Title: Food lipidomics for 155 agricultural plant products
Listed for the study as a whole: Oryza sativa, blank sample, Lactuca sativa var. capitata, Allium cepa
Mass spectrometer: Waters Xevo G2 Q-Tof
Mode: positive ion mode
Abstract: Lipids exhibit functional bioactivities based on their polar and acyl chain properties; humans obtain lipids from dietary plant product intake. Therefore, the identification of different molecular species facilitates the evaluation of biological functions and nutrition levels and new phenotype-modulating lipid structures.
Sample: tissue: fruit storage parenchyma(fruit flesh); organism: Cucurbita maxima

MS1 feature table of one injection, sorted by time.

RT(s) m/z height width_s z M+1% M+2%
660 171.1504 5.1e2 3 - - -
661 688.4896 9.1e2 5 - - -
661 1043.9610 6.8e2 2 - - -
661 241.2067 4.8e2 2 - - -
661 978.9337 3.6e2 3 - - -
661 710.4720 3.1e2 4 - - -
661 786.5885 3.7e2 2 - - -
661 692.5199 3.0e2 5 - - -
661 789.6551 5.2e2 2 - - -
662 118.0890 3.5e2 1 - - -
662 1003.9473 1.1e3 3 - - -
662 207.1630 3.9e2 2 - - -
662 714.4958 3.8e2 2 - - -
662 693.4397 3.7e2 2 - - -
662 1007.8847 6.7e2 2 - - -
662 976.9249 4.4e2 3 - - -
663 279.1623 4.3e2 3 - - -
663 338.3366 4.1e2 4 - - -
663 689.4939 4.8e2 3 - - -
663 207.1602 3.9e2 3 - - -
663 129.1034 3.9e2 4 - - -
663 1003.9368 1.0e3 1 - - -
663 690.5054 6.1e2 7 - - -
663 671.4611 4.4e2 3 - - -
663 1045.9744 4.1e2 1 - - -
664 149.9309 1.3e3 23 - - -
664 762.6298 4.0e2 2 - - -
664 392.2901 4.4e2 2 - - -
665 427.3740 3.2e2 4 - - -
665 976.9140 3.5e2 2 - - -
665 988.8077 3.3e2 3 - - -
666 1003.9522 1.1e3 2 - - -
666 688.4956 8.9e2 7 - - -
666 188.9577 1.1e3 8 - - -
666 688.4849 7.2e2 5 - - -
666 167.0313 4.3e2 5 - - -
666 710.4725 3.3e2 1 - - -
667 1102.0050 6.3e2 1 - - -
667 1003.9770 3.2e2 2 - - -
667 129.1017 6.8e2 1 - - -
667 1002.9341 6.6e2 2 - - -
667 988.8185 6.4e2 3 - - -
667 762.5908 7.0e2 1 - - -
667 392.2814 7.0e2 2 - - -
667 712.4978 3.9e2 1 1 42 -
668 392.2745 3.8e2 2 - - -
668 989.8493 4.1e2 1 - - -
668 130.0489 3.3e2 2 - - -
668 167.0357 3.8e2 2 - - -
668 209.0772 3.0e2 2 - - -
669 689.4795 4.2e2 4 - - -
669 712.4833 3.2e2 2 - - -
669 695.4660 3.0e2 4 - - -
669 761.6286 1.3e3 4 - - -
669 712.5060 4.0e2 2 - - -
669 171.1466 3.9e2 4 - - -
669 169.1354 4.6e2 3 - - -
669 717.5135 4.6e2 2 - - -
670 690.5107 6.0e2 3 - - -
670 716.5032 3.0e2 2 - - -
670 190.9576 1.2e3 30 - - -
670 167.0317 4.2e2 3 - - -
670 689.5011 4.1e2 3 - - -
671 207.1604 4.0e2 2 - - -
671 902.8227 3.9e2 2 - - -
671 171.1319 3.1e2 2 - - -
671 279.1591 4.1e2 3 - - -
671 129.0999 3.4e2 2 - - -
672 716.5219 3.5e2 5 - - -
672 149.0259 9.0e2 3 - - -
672 990.9135 3.7e2 3 - - -
672 693.4531 3.5e2 4 - - -
672 717.4355 3.2e2 2 - - -
672 1101.0081 2.8e2 3 - - -
673 761.6210 1.4e3 10 - - -
673 391.2780 1.4e3 4 - - -
673 989.8171 6.1e2 5 - - -
673 688.4921 1.3e3 2 - - -
673 427.3662 8.4e2 2 - - -
673 758.5840 7.4e2 1 - - -
674 762.6291 1.2e3 7 - - -
674 988.8111 8.0e2 2 - - -
674 691.5072 3.5e2 7 - - -
674 279.1565 4.4e2 2 - - -
674 575.5067 3.8e2 1 - - -
674 991.9582 4.6e2 4 - - -
674 690.5151 6.1e2 2 - - -
675 1006.9049 5.8e2 2 - - -
675 712.4908 4.0e2 3 - - -
675 762.6127 5.2e2 3 - - -
675 167.0356 4.7e2 2 - - -
675 902.8129 3.6e2 2 - - -
675 534.4196 3.8e2 3 - - -
675 429.3775 3.2e2 1 - - -
676 988.8342 4.4e2 3 - - -
676 990.9336 4.0e2 3 - - -
676 1007.9049 6.3e2 2 - - -
676 251.1298 4.8e2 1 - - -
676 688.4696 7.0e2 3 - - -
676 392.2865 5.1e2 7 - - -
676 711.4648 3.0e2 2 - - -
676 118.0824 2.8e2 2 - - -
676 693.4520 4.0e2 3 - - -
677 147.9317 9.8e2 9 - - -
677 279.1633 8.0e2 3 - - -
677 171.1489 4.5e2 1 - - -
677 338.3405 3.8e2 2 - - -
677 714.5047 5.8e2 3 - - -
677 241.1995 3.2e2 3 - - -
678 1006.8885 4.0e2 3 - - -
678 209.0793 3.3e2 2 - - -
678 990.9492 8.3e2 5 - - -
678 762.6288 6.2e2 6 1 46 -
678 712.4997 3.4e2 2 - - -
678 1032.9413 2.9e2 4 - - -
679 1016.9595 1.0e3 5 - - -
679 991.9513 3.9e2 2 - - -
679 710.4571 3.1e2 3 - - -
679 690.5212 5.2e2 3 - - -
679 427.3736 3.1e2 4 - - -
679 902.8204 3.1e2 1 - - -
679 716.5320 3.7e2 1 - - -
680 712.4888 3.1e2 3 - - -
680 710.4776 4.5e2 1 - - -
680 693.4453 3.8e2 3 - - -
680 988.8386 3.2e2 2 - - -
680 988.7965 4.8e2 1 - - -
680 169.1324 4.0e2 2 - - -
680 139.1224 3.1e2 3 - - -
681 279.1627 4.1e2 2 - - -
681 989.8176 6.3e2 2 - - -
681 671.4642 4.2e2 3 - - -
681 171.1513 3.5e2 3 - - -
682 1017.9794 3.0e2 2 - - -
682 170.1341 8.9e2 3 - - -
683 695.4586 4.8e2 4 - - -
683 392.2953 4.6e2 2 - - -
683 129.1027 4.1e2 4 - - -
683 1017.9582 5.0e2 2 - - -
684 690.5013 5.1e2 4 - - -
684 427.3738 4.0e2 3 - - -
684 147.9336 9.4e2 3 - - -
684 714.5071 4.5e2 2 - - -
684 988.8426 3.7e2 2 - - -
684 575.4968 3.0e2 2 - - -
684 190.9606 8.0e2 2 - - -
684 575.5108 2.9e2 2 - - -
684 207.1562 3.8e2 8 - - -
684 427.3866 2.9e2 4 - - -
685 761.6257 5.6e2 2 - - -
685 716.5267 2.9e2 1 - - -
685 690.5151 5.5e2 2 1 44 -
686 712.4837 5.6e2 2 - - -
686 171.1479 5.3e2 6 - - -
686 762.6198 3.9e2 5 - - -
686 693.4488 4.7e2 2 - - -
687 697.4809 4.6e2 1 - - -
687 139.1118 3.2e2 1 - - -
687 338.3411 4.2e2 1 - - -
688 690.5246 3.0e2 2 - - -
688 169.1291 5.0e2 1 - - -
688 689.4897 3.7e2 2 - - -
688 715.5019 5.5e2 2 - - -
688 130.0521 4.4e2 2 - - -
688 691.5069 4.2e2 4 - - -
689 392.2890 5.9e2 4 - - -
689 279.1569 5.7e2 2 - - -
689 761.6173 4.9e2 4 - - -
690 942.9025 6.1e2 5 1 86 -
690 693.4293 4.7e2 2 - - -
690 149.0221 8.4e2 5 - - -
690 762.6292 3.0e2 4 - - -
690 392.2830 4.3e2 1 - - -
691 118.0844 4.5e2 2 - - -
691 710.4873 3.2e2 2 - - -
691 391.2895 1.5e3 4 1 22 -
692 190.9598 9.8e2 3 - - -
692 689.4595 3.7e2 2 - - -
692 413.2635 4.5e2 1 - - -
692 149.9312 1.1e3 12 - - -
692 338.3414 4.5e2 2 - - -
693 171.1289 2.9e2 2 - - -
693 207.1590 5.4e2 1 - - -
693 130.0509 3.2e2 7 - - -
693 147.9315 9.6e2 12 - - -
693 989.8185 3.9e2 2 - - -
693 761.6186 3.6e2 3 - - -
694 688.4886 1.1e3 15 - - -
694 170.1283 1.1e3 14 - - -
694 1004.9628 3.6e2 1 - - -
694 943.9112 5.1e2 1 - - -
694 694.4513 3.8e2 4 - - -
695 1254.1869 3.3e2 2 - - -
696 167.0310 6.0e2 5 - - -
696 171.1511 4.3e2 2 - - -
696 688.4992 8.4e2 5 - - -
696 392.2875 4.5e2 5 - - -
696 761.6203 3.5e2 2 - - -
697 1254.1572 3.0e2 3 - - -
697 149.0273 8.0e2 4 - - -
